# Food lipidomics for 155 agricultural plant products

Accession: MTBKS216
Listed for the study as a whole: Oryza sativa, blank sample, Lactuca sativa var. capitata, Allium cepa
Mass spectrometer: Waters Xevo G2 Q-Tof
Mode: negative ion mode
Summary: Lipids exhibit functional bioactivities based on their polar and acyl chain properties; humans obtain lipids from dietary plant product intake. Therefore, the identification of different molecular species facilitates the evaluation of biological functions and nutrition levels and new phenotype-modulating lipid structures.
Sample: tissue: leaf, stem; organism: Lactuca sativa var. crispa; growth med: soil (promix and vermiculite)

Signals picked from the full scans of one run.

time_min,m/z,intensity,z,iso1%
13.01,172.870,1.7e2,-,-
13.02,819.542,4.0e2,-,-
13.02,182.921,2.2e2,-,-
13.03,180.921,3.6e2,-,-
13.03,146.963,2.7e2,-,-
13.03,160.844,2.4e2,-,-
13.03,182.840,2.2e2,-,-
13.04,106.040,2.5e2,-,-
13.04,695.463,6.3e2,-,-
13.04,130.966,3.5e2,-,-
13.04,134.869,1.6e2,-,-
13.04,180.927,2.8e2,-,-
13.04,137.008,2.7e2,-,-
13.05,304.915,2.4e2,-,-
13.05,113.000,1.7e2,-,-
13.06,162.838,3.4e2,-,-
13.07,324.713,3.5e2,-,-
13.07,322.715,3.2e2,-,-
13.07,160.842,2.2e2,-,-
13.08,174.958,5.3e2,-,-
13.09,219.847,2.9e2,-,-
13.09,669.458,2.8e2,-,-
13.10,162.841,3.3e2,-,-
13.10,320.714,3.1e2,-,-
13.11,671.474,5.5e2,-,-
13.11,144.880,2.5e2,-,-
13.11,693.452,5.2e2,-,-
13.11,210.954,2.7e2,-,-
13.12,137.004,1.7e2,-,-
13.12,134.867,3.3e2,-,-
13.12,671.463,5.8e2,-,-
13.12,691.435,2.1e2,-,-
13.12,672.516,1.6e2,-,-
13.14,106.039,3.1e2,-,-
13.14,123.059,2.5e2,-,-
13.14,136.861,2.0e2,-,-
13.14,219.850,2.5e2,-,-
13.14,146.964,2.0e2,-,-
13.15,697.479,1.8e2,-,-
13.15,182.920,4.5e2,-,-
